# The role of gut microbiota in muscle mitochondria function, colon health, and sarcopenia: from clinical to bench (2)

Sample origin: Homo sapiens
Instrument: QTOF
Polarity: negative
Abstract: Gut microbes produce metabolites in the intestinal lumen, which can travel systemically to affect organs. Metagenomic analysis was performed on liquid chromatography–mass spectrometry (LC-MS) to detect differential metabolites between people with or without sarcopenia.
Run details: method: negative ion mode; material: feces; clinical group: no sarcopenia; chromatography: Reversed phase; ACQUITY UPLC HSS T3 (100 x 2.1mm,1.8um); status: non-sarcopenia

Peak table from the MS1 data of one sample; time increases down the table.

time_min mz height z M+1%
5.22 222.832 6.1e2 - -
5.22 316.118 6.0e2 - -
5.22 215.071 4.8e2 - -
5.22 493.149 4.2e2 - -
5.22 556.144 3.5e2 - -
5.24 439.070 3.9e2 - -
5.24 129.092 3.8e2 - -
5.25 201.802 1.1e3 - -
5.25 357.100 7.6e2 - -
5.25 213.113 3.7e2 - -
5.25 143.991 3.0e2 - -
5.26 198.808 2.6e2 - -
5.27 470.275 5.2e2 - -
5.27 445.189 3.9e2 - -
5.27 215.129 3.5e2 - -
5.29 168.030 6.6e2 - -
5.29 350.909 5.3e2 - -
5.29 251.067 4.7e2 - -
5.29 261.813 3.3e2 - -
5.29 181.938 2.7e2 - -
5.29 116.051 6.3e2 - -
5.29 233.056 5.2e2 - -
5.29 348.913 4.8e2 - -
5.29 204.066 4.3e2 - -
5.30 425.253 4.3e2 - -
5.30 401.209 3.1e2 - -
5.31 288.040 1.1e3 - -
5.31 185.035 6.4e2 - -
5.31 277.142 5.1e2 - -
5.31 353.128 5.1e2 - -
5.31 261.021 4.7e2 - -
5.31 269.952 4.2e2 - -
5.32 212.053 9.7e2 - -
5.32 287.918 7.4e2 - -
5.32 92.929 2.5e2 - -
5.33 289.915 7.1e2 - -
5.34 234.038 4.8e2 - -
5.34 119.037 3.4e2 - -
5.34 299.979 3.3e2 - -
5.34 269.010 3.1e2 - -
5.35 231.063 1.1e3 - -
5.35 309.901 9.3e2 - -
5.35 311.899 7.8e2 - -
5.35 307.050 5.0e2 - -
5.36 249.978 3.3e2 - -
5.37 377.069 8.8e2 - -
5.37 470.275 5.1e2 - -
5.37 445.189 5.0e2 - -
5.37 570.117 4.5e2 - -
5.37 568.120 4.3e2 - -
5.38 211.133 1.2e3 - -
5.38 297.983 5.9e2 - -
5.39 259.060 5.8e2 - -
5.40 453.084 5.5e2 - -
5.42 345.061 5.3e2 - -
5.43 184.877 3.8e2 - -
5.43 255.121 3.0e2 - -
5.44 201.888 3.7e2 - -
5.44 456.258 4.5e2 - -
5.45 256.822 6.0e2 - -
5.45 981.015 3.5e2 - -
5.47 251.128 5.2e2 - -
5.47 253.827 4.4e2 - -
5.47 225.112 3.7e2 - -
5.47 168.913 3.1e2 - -
5.48 222.831 5.5e2 - -
5.49 287.611 5.5e2 - -
5.49 143.991 3.0e2 - -
5.49 465.284 4.3e2 - -
5.50 441.240 8.7e2 - -
5.51 272.129 1.1e3 - -
5.51 444.139 6.5e2 - -
5.51 381.145 4.9e2 - -
5.51 268.953 3.6e2 - -
5.51 148.969 2.6e2 - -
5.53 195.933 1.0e3 - -
5.53 138.019 3.2e2 - -
5.54 258.819 4.9e2 - -
5.54 127.871 4.0e2 - -
5.54 521.322 5.8e2 - -
5.54 261.171 3.3e2 - -
5.54 249.978 3.1e2 - -
5.56 261.813 2.8e2 - -
5.57 429.252 3.4e2 - -
5.58 201.834 1.1e3 - -
5.58 192.958 1.1e3 - -
5.58 201.888 4.0e2 - -
5.58 116.972 2.9e2 - -
5.59 535.337 9.3e2 - -
5.59 182.930 3.8e2 - -
5.59 143.991 3.0e2 - -
5.60 364.938 2.2e2 - -
5.61 245.895 5.5e2 - -
5.61 254.949 4.3e2 - -
5.61 197.930 3.7e2 - -
5.61 216.880 3.2e2 - -
5.61 353.232 3.2e2 - -
5.62 417.321 3.0e2 - -
5.63 215.129 7.3e2 - -
5.63 218.006 3.1e2 - -
5.64 197.903 8.4e2 - -
5.64 127.113 9.6e2 - -
5.64 119.947 6.0e2 - -
5.65 403.269 5.2e2 - -
5.65 255.160 3.4e2 - -
5.66 194.956 5.0e2 - -
5.68 222.833 4.7e2 - -
5.69 211.947 7.6e2 - -
5.70 210.950 7.6e2 - -
5.70 440.276 6.7e2 - -
5.70 201.149 3.7e2 - -
5.71 413.257 9.2e2 - -
5.71 660.340 7.5e2 - -
5.71 359.269 3.3e2 - -
5.71 374.087 2.9e2 - -
5.73 366.938 5.0e2 - -
5.73 246.075 2.4e2 - -
5.73 823.409 8.3e2 1 53
5.73 364.940 7.0e2 - -
5.73 241.086 5.5e2 - -
5.73 160.110 4.5e2 - -
5.73 158.847 4.1e2 - -
5.74 218.079 4.7e2 - -
5.74 565.268 4.5e2 - -
5.74 220.094 4.3e2 - -
5.74 199.761 2.8e2 - -
5.75 505.248 9.7e2 - -
5.75 103.977 4.0e2 - -
5.76 572.116 1.1e3 1 31
5.76 503.266 1.1e3 1 31
5.76 571.217 6.0e2 - -
5.76 916.508 5.0e2 - -
5.76 550.186 4.8e2 - -
5.76 555.238 3.3e2 - -
5.77 595.419 5.1e2 - -
5.77 544.198 3.8e2 - -
5.78 331.248 1.1e3 - -
5.79 553.336 7.2e2 - -
5.79 405.014 3.5e2 - -
5.79 567.297 2.8e2 - -
5.81 216.880 4.4e2 - -
5.81 311.998 3.4e2 - -
5.82 522.306 1.1e3 1 41
5.82 981.017 3.5e2 - -
5.83 441.240 1.0e3 - -
5.83 520.909 2.8e2 - -
5.84 461.948 5.5e2 - -
5.84 395.080 4.1e2 - -
5.86 342.097 3.6e2 - -
5.86 255.160 3.5e2 - -
5.86 254.948 3.3e2 - -
5.88 572.240 3.2e2 - -
5.88 392.228 5.4e2 - -
5.88 311.998 4.4e2 - -
5.88 768.861 2.2e2 - -
5.89 610.358 1.1e3 - -
5.89 823.408 9.1e2 1 55
5.89 365.208 5.8e2 - -
5.89 401.086 4.2e2 - -
5.93 257.175 4.3e2 - -
5.93 605.296 3.6e2 - -
5.93 567.298 2.8e2 - -
5.95 125.874 4.2e2 - -
5.95 186.121 3.5e2 - -
5.96 194.956 4.5e2 - -
5.96 143.991 3.1e2 - -
5.96 206.975 3.0e2 - -
5.96 215.165 2.5e2 - -
5.97 195.933 1.0e3 - -
5.98 166.865 4.4e2 - -
5.98 192.958 1.1e3 - -
5.98 188.137 8.4e2 - -
5.98 261.813 2.9e2 - -
5.99 78.959 3.6e2 - -
5.99 255.159 3.5e2 - -
6.00 172.882 2.6e2 - -
6.01 187.096 5.5e2 - -
6.01 281.175 4.1e2 - -
6.02 222.831 5.4e2 - -
6.02 527.294 5.4e2 - -
6.02 218.006 3.4e2 - -
6.03 601.265 4.3e2 - -
6.03 115.040 3.0e2 - -
6.03 499.915 3.0e2 - -
6.03 238.078 3.6e2 - -
6.05 211.134 4.2e2 - -
6.06 269.136 4.0e2 - -
6.06 182.930 3.5e2 - -
6.06 313.995 2.9e2 - -
6.06 103.977 2.6e2 - -
6.06 270.974 2.5e2 - -
6.07 251.126 4.4e2 - -
6.08 110.984 3.0e2 - -
6.08 215.165 3.0e2 - -
6.08 119.947 5.7e2 - -
6.08 197.930 3.9e2 - -
6.08 375.148 3.5e2 - -
6.08 200.904 3.4e2 - -
6.08 275.185 2.6e2 - -
6.09 245.895 8.0e2 - -
6.10 529.867 2.6e2 - -
6.11 211.946 9.9e2 - -
6.11 253.827 3.8e2 - -
6.11 206.974 2.6e2 - -
6.12 177.845 4.7e2 - -
6.13 197.904 8.2e2 - -
6.13 470.228 4.1e2 - -
6.13 371.189 9.1e2 - -
6.13 287.223 8.4e2 - -
6.13 257.174 3.2e2 - -
6.13 520.908 3.0e2 - -
6.14 243.160 4.4e2 - -
6.14 145.864 3.2e2 - -
6.16 222.831 4.5e2 - -
6.17 465.238 1.1e3 - -
6.17 568.241 4.4e2 - -
6.17 505.252 3.0e2 - -
6.18 837.546 1.2e3 1 50
6.18 532.143 1.2e3 - -
6.18 572.115 1.1e3 - -
6.18 527.228 1.0e3 1 36
6.18 489.282 1.0e3 1 30
6.18 534.140 7.8e2 - -
6.18 503.267 6.2e2 - -
6.18 467.235 5.0e2 - -
6.18 472.279 4.8e2 - -
6.18 595.420 4.4e2 - -
6.18 571.216 4.4e2 - -
6.18 565.268 4.0e2 - -
6.18 555.239 3.9e2 - -
6.19 493.223 4.7e2 - -
6.19 218.005 3.2e2 - -
6.20 556.219 4.0e2 - -
6.20 198.808 2.9e2 - -
6.21 589.300 3.0e2 - -
6.22 423.274 5.6e2 - -
6.22 129.092 5.0e2 - -
6.23 467.209 3.8e2 - -
6.23 253.826 2.6e2 - -
6.23 179.841 2.9e2 - -
6.24 159.045 3.5e2 - -
6.25 198.907 9.3e2 - -
6.25 249.015 7.8e2 - -
6.25 467.300 7.3e2 - -
6.25 197.930 3.8e2 - -
6.25 204.031 3.4e2 - -
6.26 279.159 9.1e2 - -
6.26 315.135 4.9e2 - -
6.26 307.118 3.7e2 - -
6.28 507.880 4.9e2 - -
6.28 341.029 3.7e2 - -
6.28 215.165 3.5e2 - -
6.28 471.905 2.8e2 - -
6.29 183.102 7.5e2 - -
6.29 687.096 4.1e2 - -
6.29 299.015 3.1e2 - -
6.29 499.915 2.5e2 - -
6.30 139.113 3.9e2 - -
6.30 257.175 3.7e2 - -
6.30 179.840 2.5e2 - -
6.31 478.316 5.3e2 - -
6.32 463.222 1.2e3 - -
6.32 506.347 1.2e3 - -
6.32 525.212 7.0e2 - -
6.32 530.127 6.0e2 - -
6.32 427.178 4.6e2 - -
6.32 520.907 3.4e2 - -
6.32 487.265 9.6e2 1 35
6.32 114.935 3.5e2 - -
6.32 529.865 2.6e2 - -
6.33 505.327 5.4e2 - -
6.33 329.232 4.0e2 - -
6.33 569.201 3.7e2 - -
6.33 563.252 3.6e2 - -
6.34 519.343 8.8e2 - -
6.34 103.977 4.9e2 - -
6.35 490.241 1.1e3 1 29
6.35 415.215 8.8e2 - -
6.35 568.102 7.8e2 - -
6.35 279.614 7.7e2 - -
6.35 833.515 6.1e2 - -
6.36 570.342 1.0e3 - -
6.36 566.104 7.4e2 - -
6.36 566.227 3.6e2 - -
6.37 501.251 5.8e2 - -
6.39 467.209 2.6e2 - -
6.40 263.628 4.7e2 - -
6.41 528.263 4.0e2 - -
6.41 520.909 3.3e2 - -
6.41 452.133 2.8e2 - -
6.42 487.236 1.2e3 1 29
6.42 218.007 3.0e2 - -
6.42 119.037 3.0e2 - -
6.42 136.891 2.6e2 - -
6.43 110.984 3.2e2 - -
6.43 197.930 3.1e2 - -
6.44 587.285 5.0e2 - -
6.44 206.974 3.9e2 - -
6.45 166.866 5.2e2 - -
6.45 222.830 4.7e2 - -
6.45 217.850 4.2e2 - -
6.45 182.930 3.3e2 - -
6.46 179.841 3.3e2 - -
6.46 177.845 3.0e2 - -
6.46 92.929 2.4e2 - -
6.47 101.002 3.3e2 - -
6.47 499.916 3.0e2 - -
6.47 364.938 2.7e2 - -
6.48 141.128 8.6e2 - -
6.49 201.025 5.9e2 - -
6.49 416.197 5.2e2 - -
6.50 194.955 4.5e2 - -
6.50 125.874 3.6e2 - -
6.51 329.232 7.0e2 - -
6.51 224.826 4.7e2 - -
6.52 415.215 3.1e2 - -
6.52 981.016 2.9e2 - -
6.52 200.904 2.6e2 - -
6.53 141.017 1.1e3 - -
6.53 551.303 6.5e2 - -
6.53 364.937 2.8e2 - -
6.55 283.152 3.3e2 - -
6.57 385.132 1.0e3 - -
6.57 59.015 1.0e3 - -
6.58 423.001 4.3e2 - -
6.59 327.217 8.4e2 - -
6.59 173.013 4.2e2 - -
6.59 211.000 3.5e2 - -
6.60 407.279 1.2e3 - -
6.60 443.255 8.9e2 - -
6.60 470.274 4.5e2 - -
6.61 258.819 4.1e2 - -
6.62 418.324 3.2e2 - -
6.62 254.622 8.1e2 - -
6.62 510.251 7.9e2 - -
6.63 485.220 3.9e2 - -
6.63 101.002 3.3e2 - -
6.63 179.841 3.3e2 - -
6.64 182.930 3.8e2 - -
6.66 393.276 5.2e2 - -
6.66 955.968 4.6e2 - -
6.66 187.133 2.9e2 - -
6.66 299.004 2.8e2 - -
6.67 224.827 3.3e2 - -
6.67 634.888 2.8e2 - -
6.67 506.310 6.0e2 - -
6.67 363.941 4.4e2 - -
6.67 260.946 2.5e2 - -
6.68 475.300 3.7e2 - -
6.68 257.175 3.6e2 - -
6.69 553.336 6.2e2 - -
6.69 254.948 3.6e2 - -
6.71 807.413 5.8e2 - -
6.72 467.210 1.1e3 - -
6.72 326.013 3.6e2 - -
6.73 283.152 3.3e2 - -
6.73 200.904 2.6e2 - -
6.73 418.325 2.5e2 - -
6.74 170.073 1.1e3 - -
6.74 169.066 5.5e2 - -
6.74 185.097 5.1e2 - -
6.74 199.902 4.2e2 - -
6.75 375.183 7.4e2 - -
6.75 656.275 4.8e2 - -
6.76 206.975 4.1e2 - -
6.76 659.251 3.6e2 - -
6.76 191.858 3.4e2 - -
6.76 634.887 2.9e2 - -
6.76 241.145 2.7e2 - -
6.77 556.246 1.1e3 1 31
6.77 997.582 7.3e2 - -
6.77 1019.564 6.6e2 1 52
6.77 596.256 4.6e2 - -
6.77 364.938 3.2e2 - -
6.77 499.916 3.6e2 - -
6.77 217.850 3.4e2 - -
6.78 618.236 4.1e2 - -
6.79 492.331 1.0e3 - -
6.79 110.984 3.9e2 - -
6.80 211.000 4.3e2 - -
6.81 222.831 3.7e2 - -
6.82 189.860 4.4e2 - -
6.82 166.865 4.0e2 - -
6.82 417.321 1.1e3 - -
6.82 155.145 6.6e2 - -
6.82 227.165 6.0e2 - -
6.82 229.181 3.3e2 - -
6.82 216.168 3.2e2 - -
6.83 197.905 1.1e3 - -
6.83 213.150 9.9e2 - -
6.84 243.790 2.9e2 - -
6.84 981.015 2.4e2 - -
6.85 329.232 7.7e2 - -
6.85 241.793 5.5e2 - -
6.85 143.991 3.2e2 - -
6.85 197.962 2.9e2 - -
6.86 489.281 8.3e2 - -
6.86 227.129 4.9e2 - -
6.86 551.302 3.1e2 - -
6.86 527.228 1.2e3 - -
